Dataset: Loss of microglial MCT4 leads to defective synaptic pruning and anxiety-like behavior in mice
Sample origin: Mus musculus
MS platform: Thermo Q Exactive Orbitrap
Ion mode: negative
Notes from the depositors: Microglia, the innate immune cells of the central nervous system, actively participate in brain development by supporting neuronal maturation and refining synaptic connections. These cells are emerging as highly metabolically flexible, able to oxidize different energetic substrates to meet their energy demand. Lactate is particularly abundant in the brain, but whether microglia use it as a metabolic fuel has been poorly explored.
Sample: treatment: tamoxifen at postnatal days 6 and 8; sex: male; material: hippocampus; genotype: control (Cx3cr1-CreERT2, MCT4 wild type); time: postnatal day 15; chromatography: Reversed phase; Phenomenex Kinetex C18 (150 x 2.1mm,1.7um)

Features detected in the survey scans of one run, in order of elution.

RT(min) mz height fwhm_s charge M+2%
3.50 155.035 7.9e4 8 - -
3.50 145.014 7.7e4 8 - -
3.50 170.046 7.3e4 8 - -
3.50 132.019 6.2e4 10 - -
3.50 156.030 5.7e4 7 - -
3.50 146.035 4.8e4 10 - -
3.50 182.046 4.6e4 8 - -
3.50 142.015 4.2e4 7 - -
3.50 142.040 3.8e4 10 - -
3.50 130.027 3.8e4 8 - -
3.50 103.016 3.5e4 4 - -
3.50 168.030 3.3e4 7 - -
3.50 158.035 3.3e4 8 - -
3.50 136.014 3.3e4 10 - -
3.50 171.030 3.2e4 8 - -
3.50 128.011 2.8e4 3 - -
3.50 144.043 2.7e4 8 - -
3.50 198.041 2.6e4 7 - -
3.50 140.024 2.4e4 7 - -
3.50 167.035 2.3e4 7 - -
3.50 157.014 2.3e4 7 - -
3.50 184.025 2.0e4 7 - -
3.50 160.025 1.8e4 7 - -
3.50 183.041 1.8e4 7 - -
3.50 181.051 1.8e4 7 - -
3.50 129.032 1.6e4 8 - -
3.50 195.041 1.6e4 7 - -
3.50 213.052 1.6e4 8 - -
3.50 185.057 1.5e4 24 - -
3.50 119.047 1.4e4 29 - -
3.50 155.022 1.3e4 11 - -
3.50 207.042 1.3e4 7 - -
3.50 105.032 1.3e4 19 - -
3.50 106.016 1.3e4 21 - -
3.50 171.041 1.2e4 9 - -
3.50 145.027 1.1e4 10 - -
3.50 210.041 1.1e4 8 - -
3.50 208.062 1.0e4 19 - -
3.50 222.053 8.0e3 6 - -
3.50 226.073 7.2e3 12 - -
3.51 309.280 9.7e4 4 1 -
3.51 160.062 3.2e4 22 - -
3.51 131.043 2.0e4 22 - -
3.51 190.072 1.6e4 25 - -
3.51 176.093 9.0e3 6 - -
3.51 108.032 7.9e3 8 - -
3.51 204.052 7.5e3 6 - -
3.54 677.549 9.3e4 20 1 42
3.54 325.184 8.8e4 25 1 -
3.54 121.028 6.0e4 10 - -
3.54 339.199 5.4e4 28 1 -
3.54 297.153 3.9e4 25 - -
3.54 180.033 3.6e4 4 - -
3.54 587.339 3.5e4 27 - -
3.54 168.988 2.6e4 46 - -
3.54 342.176 1.7e4 27 - -
3.54 212.978 1.5e4 24 - -
3.54 133.990 9.3e3 35 - -
3.54 137.890 8.6e3 5 - -
3.54 362.285 6.9e3 3 - -
3.55 82.016 1.5e4 24 - -
3.55 485.271 8.2e3 11 - -
3.55 768.546 8.2e3 10 - -
3.55 97.064 8.1e3 6 - -
3.55 276.053 7.8e3 2 - -
3.55 78.917 6.0e3 6 - -
3.55 160.038 8.3e3 10 - -
3.56 180.033 2.3e4 7 - -
3.56 755.527 8.2e3 9 - -
3.57 109.998 1.1e4 10 - -
3.57 77.013 7.8e3 10 - -
3.57 187.025 7.8e3 4 - -
3.57 74.023 6.4e3 8 - -
3.57 113.034 6.2e3 6 - -
3.58 128.011 2.3e4 4 - -
3.58 221.103 6.1e3 7 - -
3.59 569.328 1.2e4 26 - -
3.59 204.088 1.1e4 21 - -
3.59 224.093 9.1e3 35 - -
3.59 197.046 8.7e3 3 - -
3.59 187.097 6.5e3 6 - -
3.59 222.078 5.6e3 3 - -
3.59 226.073 6.3e3 3 - -
3.60 409.311 2.0e4 3 - -
3.60 164.082 6.2e3 11 - -
3.61 138.066 3.9e4 22 - -
3.61 680.549 1.8e4 24 - -
3.61 134.054 1.5e4 22 - -
3.61 93.044 1.1e4 24 - -
3.61 110.043 7.9e3 6 - -
3.61 248.034 7.3e3 2 - -
3.61 248.581 7.0e3 5 - -
3.61 451.324 6.0e3 7 - -
3.62 121.028 6.1e4 6 - -
3.62 276.029 3.1e4 4 - -
3.62 118.917 2.1e4 4 - -
3.62 279.029 1.2e4 3 - -
3.62 751.547 8.6e3 9 - -
3.62 250.084 7.2e3 8 - -
3.64 116.933 3.9e4 4 - -
3.64 276.053 7.0e3 3 - -
3.64 136.862 8.5e3 8 - -
3.64 369.257 8.4e3 4 - -
3.64 371.138 5.7e3 5 - -
3.64 127.000 5.7e3 6 - -
3.65 184.062 6.5e4 12 - -
3.65 136.050 6.4e4 36 - -
3.65 148.050 6.1e4 22 - -
3.65 144.019 5.5e4 5 - -
3.65 144.055 5.5e4 22 - -
3.65 198.078 5.2e4 22 - -
3.65 168.030 4.1e4 5 - -
3.65 196.062 3.8e4 5 - -
3.65 175.061 3.5e4 25 - -
3.65 188.057 3.2e4 6 - -
3.65 211.073 2.8e4 22 - -
3.65 128.011 2.8e4 4 - -
3.65 252.100 2.7e4 22 - -
3.65 237.089 2.7e4 12 - -
3.65 199.073 2.6e4 22 - -
3.65 156.055 2.6e4 22 - -
3.65 140.024 2.5e4 5 - -
3.65 212.093 2.3e4 24 - -
3.65 210.078 2.3e4 22 - -
3.65 223.073 2.3e4 6 - -
3.65 160.050 2.3e4 7 - -
3.65 167.035 2.2e4 6 - -
3.65 162.066 2.1e4 22 - -
3.65 135.019 2.1e4 5 - -
3.65 187.073 2.0e4 23 - -
3.65 119.060 2.0e4 30 - -
3.65 201.089 1.8e4 5 - -
3.65 84.008 1.8e4 40 - -
3.65 214.073 1.5e4 5 - -
3.65 221.057 1.5e4 4 - -
3.65 264.100 1.3e4 3 - -
3.65 135.055 1.2e4 22 - -
3.65 266.116 1.2e4 22 - -
3.65 238.084 1.2e4 11 - -
3.65 207.042 1.1e4 5 - -
3.65 215.068 1.1e4 18 - -
3.65 215.104 9.6e3 9 - -
3.65 187.081 9.3e3 9 - -
3.65 126.030 8.2e3 7 - -
3.65 214.109 7.6e3 5 - -
3.65 131.060 7.3e3 6 - -
3.65 362.286 6.7e3 3 - -
3.66 165.077 1.6e4 22 - -
3.66 203.093 6.8e3 11 - -
3.67 121.028 8.1e4 4 - -
3.67 343.170 4.1e4 21 - -
3.67 393.296 1.5e4 19 - -
3.67 195.067 8.5e3 10 - -
3.67 176.093 8.0e3 5 - -
3.67 844.607 6.6e3 5 - -
3.67 307.194 6.4e3 10 - -
3.67 125.059 5.7e3 5 - -
3.67 215.056 5.5e3 3 - -
3.69 145.027 1.0e4 4 - -
3.69 156.019 6.9e3 4 - -
3.71 69.008 7.9e4 3 - -
3.71 163.061 7.5e4 22 - -
3.71 107.024 7.4e4 22 - -
3.71 105.044 6.5e4 22 - -
3.71 213.089 5.4e4 22 - -
3.71 110.034 5.0e4 24 - -
3.71 68.013 4.8e4 24 - -
3.71 161.082 4.6e4 22 - -
3.71 225.089 4.2e4 22 - -
3.71 97.039 4.2e4 23 - -
3.71 146.071 4.2e4 22 - -
3.71 96.055 4.1e4 2 - -
3.71 200.093 4.0e4 10 - -
3.71 174.077 3.5e4 22 - -
3.71 80.024 3.3e4 2 - -
3.71 135.066 3.3e4 2 - -
3.71 205.072 2.9e4 35 - -
3.71 177.077 2.8e4 2 - -
3.71 96.008 2.8e4 12 - -
3.71 183.067 2.5e4 22 - -
3.71 188.093 2.5e4 22 - -
3.71 108.055 2.4e4 35 - -
3.71 148.061 2.4e4 22 - -
3.71 146.054 2.4e4 22 - -
3.71 108.038 2.2e4 22 - -
3.71 162.077 2.2e4 22 - -
3.71 227.104 2.1e4 11 - -
3.71 67.029 2.0e4 5 - -
3.71 239.105 2.0e4 22 - -
3.71 226.084 1.6e4 12 - -
3.71 240.100 1.6e4 22 - -
3.71 81.044 1.4e4 2 - -
3.71 178.061 1.4e4 2 - -
3.71 121.059 1.4e4 35 - -
3.71 229.084 1.3e4 2 - -
3.71 243.100 1.3e4 33 - -
3.71 173.065 1.0e4 21 - -
3.71 172.051 8.0e3 4 - -
3.71 98.023 5.4e4 3 - -
3.71 103.016 5.2e4 2 - -
3.73 130.930 3.1e4 3 - -
3.74 87.007 9.6e4 5 - -
3.74 143.070 9.4e4 4 - -
3.74 245.103 9.3e4 2 - -
3.74 467.286 7.8e4 2 1 -
3.74 473.384 7.6e4 4 1 -
3.74 838.535 5.6e4 2 1 -
3.74 187.060 5.6e4 3 - -
3.74 593.372 5.5e4 4 1 -
3.74 216.853 5.4e4 2 - -
3.74 774.544 5.3e4 2 1 37
3.74 750.543 5.2e4 2 1 -
3.74 248.080 4.8e4 2 - -
3.74 97.064 4.8e4 2 - -
3.74 213.076 4.4e4 3 - -
3.74 443.242 4.4e4 31 - -
3.74 425.185 4.4e4 2 - -
3.74 227.092 4.3e4 3 - -
3.74 241.011 3.8e4 2 - -
3.74 403.325 3.6e4 2 - -
3.74 180.033 3.5e4 3 - -
3.74 243.087 3.4e4 3 - -
3.74 365.164 3.3e4 3 - -
3.74 125.059 2.8e4 3 - -
3.74 107.922 2.7e4 2 - -
3.74 139.937 2.7e4 1 - -
3.74 289.129 2.7e4 3 - -
3.74 199.060 2.6e4 3 - -
3.74 611.383 2.4e4 2 - -
3.74 154.050 2.3e4 2 - -
3.74 453.270 2.3e4 1 - -
3.74 418.343 2.3e4 2 - -
3.74 111.007 2.2e4 3 - -
3.74 112.998 2.2e4 5 - -
3.74 164.034 2.2e4 1 - -
3.74 239.092 2.2e4 3 - -
3.74 241.217 2.1e4 2 - -
3.74 169.086 2.1e4 3 - -
3.74 132.030 2.1e4 7 - -
3.74 119.931 2.1e4 3 - -
3.74 259.082 2.0e4 3 - -
3.74 189.040 2.0e4 3 - -
3.74 407.265 1.9e4 3 - -
3.74 237.098 1.9e4 4 - -
3.74 461.349 1.9e4 3 - -
3.74 445.238 1.9e4 15 - -
3.74 299.113 1.8e4 2 - -
3.74 547.421 1.8e4 3 - -
3.74 247.118 1.7e4 2 - -
3.74 898.490 1.7e4 2 - -
3.74 641.569 1.7e4 3 - -
3.74 216.051 1.6e4 2 - -
3.74 313.129 1.4e4 2 - -
3.74 227.055 1.4e4 2 - -
3.74 283.119 1.3e4 2 - -
3.74 279.233 1.3e4 3 - -
3.74 403.288 8.9e3 3 - -
3.74 852.576 9.5e4 2 1 -
3.74 207.105 8.8e4 3 - -
3.74 818.591 8.1e4 2 1 -
3.74 746.513 7.2e4 2 1 -
3.74 127.075 7.1e4 2 - -
3.74 103.039 6.5e4 4 - -
3.74 687.578 6.2e4 3 1 -
3.74 834.529 5.9e4 3 1 -
3.74 277.051 5.7e4 3 - -
3.74 844.608 5.2e4 2 1 -
3.74 273.134 4.9e4 4 - -
3.74 772.529 4.9e4 2 1 -
3.74 842.545 4.7e4 2 1 53
3.74 850.560 4.7e4 2 1 -
3.74 257.103 4.7e4 4 - -
3.74 173.056 4.4e4 1 - -
3.74 200.985 4.2e4 2 - -
3.74 285.083 4.1e4 5 - -
3.74 273.098 4.1e4 3 - -
3.74 229.108 3.8e4 4 - -
3.74 116.034 3.7e4 2 - -
3.74 231.123 3.5e4 3 - -
3.74 241.108 3.3e4 3 - -
3.74 617.482 3.2e4 2 - -
3.74 315.145 3.1e4 3 - -
3.74 271.119 3.1e4 3 - -
3.74 93.399 3.0e4 2 - -
3.74 287.113 3.0e4 3 - -
3.74 112.014 3.0e4 2 - -
3.74 185.081 2.9e4 4 - -
3.74 890.592 2.8e4 2 - -
3.74 449.294 2.8e4 2 - -
3.74 742.539 2.8e4 2 - -
3.74 99.044 2.6e4 4 - -
3.74 804.575 2.6e4 2 - -
3.74 114.018 2.6e4 5 - -
3.74 738.508 2.5e4 2 - -
3.74 229.071 2.5e4 3 - -
3.74 301.129 2.5e4 3 - -
3.74 760.490 2.4e4 2 - -
3.74 215.055 2.2e4 2 - -
3.74 317.124 2.1e4 3 - -
3.74 185.045 2.1e4 8 - -
3.74 131.070 2.0e4 4 - -
3.74 786.505 2.0e4 2 - -
3.74 189.076 2.0e4 2 - -
3.74 579.357 1.9e4 2 - -
3.74 331.140 1.9e4 2 - -
3.74 329.160 1.9e4 2 - -
3.74 139.075 1.8e4 3 - -
3.74 222.120 1.8e4 3 - -
3.74 287.150 1.7e4 2 - -
3.74 285.098 1.7e4 2 - -
3.74 227.041 1.7e4 4 - -
3.74 359.171 1.7e4 2 - -
3.74 301.094 1.6e4 5 - -
3.74 125.023 1.6e4 3 - -
3.74 716.525 1.6e4 2 - -
3.74 345.155 1.6e4 3 - -
3.74 419.151 1.5e4 5 - -
3.74 285.134 1.5e4 2 - -
3.74 882.529 1.5e4 2 - -
3.74 269.103 1.5e4 2 - -
3.74 303.108 1.5e4 2 - -
3.74 329.124 1.4e4 2 - -
3.74 261.098 1.4e4 2 - -
3.74 317.160 1.2e4 3 - -
3.74 123.044 1.2e4 2 - -
3.74 387.293 1.2e4 4 - -
3.74 303.145 1.1e4 2 - -
3.74 371.137 1.1e4 2 - -
3.75 306.040 5.2e4 2 - -
3.75 242.985 4.5e4 8 - -
3.75 137.034 2.9e4 3 - -
3.75 582.377 2.6e4 4 - -
3.75 133.051 2.0e4 4 - -
3.75 411.170 1.8e4 2 - -
3.75 580.360 1.7e4 3 - -
3.75 153.091 1.4e4 2 - -
3.75 240.081 1.3e4 4 - -
3.75 244.982 1.2e4 2 - -
3.75 219.087 1.2e4 2 - -
3.75 276.053 8.0e3 4 - -
3.76 160.934 8.3e4 4 - -
3.76 259.118 5.9e4 3 - -
3.76 130.956 5.2e4 2 - -
3.76 92.926 3.3e4 2 - -
3.76 94.924 2.4e4 2 - -
3.76 271.940 9.2e4 2 - -
3.76 112.984 8.0e4 2 - -
3.76 132.867 7.8e4 2 - -
3.76 192.958 7.5e4 2 - -
3.76 162.841 7.5e4 2 - -
3.76 130.943 7.0e4 1 - -
3.76 168.988 6.6e4 2 - -
3.76 212.926 6.5e4 2 - -
3.76 211.928 6.4e4 2 - -
3.76 164.839 6.4e4 2 - -
3.76 222.955 6.3e4 1 - -
3.76 116.971 4.6e4 2 - -
3.76 142.978 4.1e4 5 - -
3.76 243.123 3.7e4 3 - -
3.76 112.987 3.7e4 3 - -
3.76 199.097 3.6e4 3 - -
3.76 196.024 3.5e4 1 - -
3.76 212.979 3.2e4 4 - -
3.76 257.139 2.9e4 3 - -
3.76 257.924 2.4e4 2 - -
3.76 174.933 2.3e4 4 - -
3.76 145.031 2.1e4 4 - -
3.77 120.921 9.6e4 1 - -
3.77 75.007 8.5e4 6 - -
3.77 229.144 7.7e4 2 - -
3.77 127.039 7.7e4 4 - -
3.77 174.991 7.6e4 3 - -
3.77 215.128 6.9e4 2 - -
3.77 147.945 5.9e4 2 - -
3.77 283.191 5.8e4 1 - -
3.77 241.144 5.1e4 2 - -
3.77 157.086 4.7e4 4 - -
3.77 161.912 4.2e4 4 - -
3.77 105.959 3.8e4 4 - -
3.77 315.181 3.8e4 2 - -
3.77 85.028 3.6e4 4 - -
3.77 185.117 3.4e4 3 - -
3.77 144.974 3.2e4 2 - -
3.77 227.128 2.2e4 3 - -
3.77 83.049 2.2e4 4 - -
3.77 171.019 1.7e4 7 - -
3.77 175.952 1.7e4 2 - -
3.77 100.002 1.6e4 7 - -
3.78 440.813 8.4e4 1 - -
3.78 420.806 8.0e4 1 - -
3.78 214.921 7.9e4 2 - -
3.78 324.872 7.3e4 1 - -
3.78 452.278 7.2e4 3 1 -
3.78 460.820 5.4e4 1 - -
3.78 265.148 5.3e4 1 - -
3.78 442.809 5.2e4 1 - -
3.78 213.149 4.9e4 1 - -
3.78 281.866 4.7e4 1 - -
3.78 383.876 4.4e4 1 - -
3.78 520.786 4.0e4 1 - -
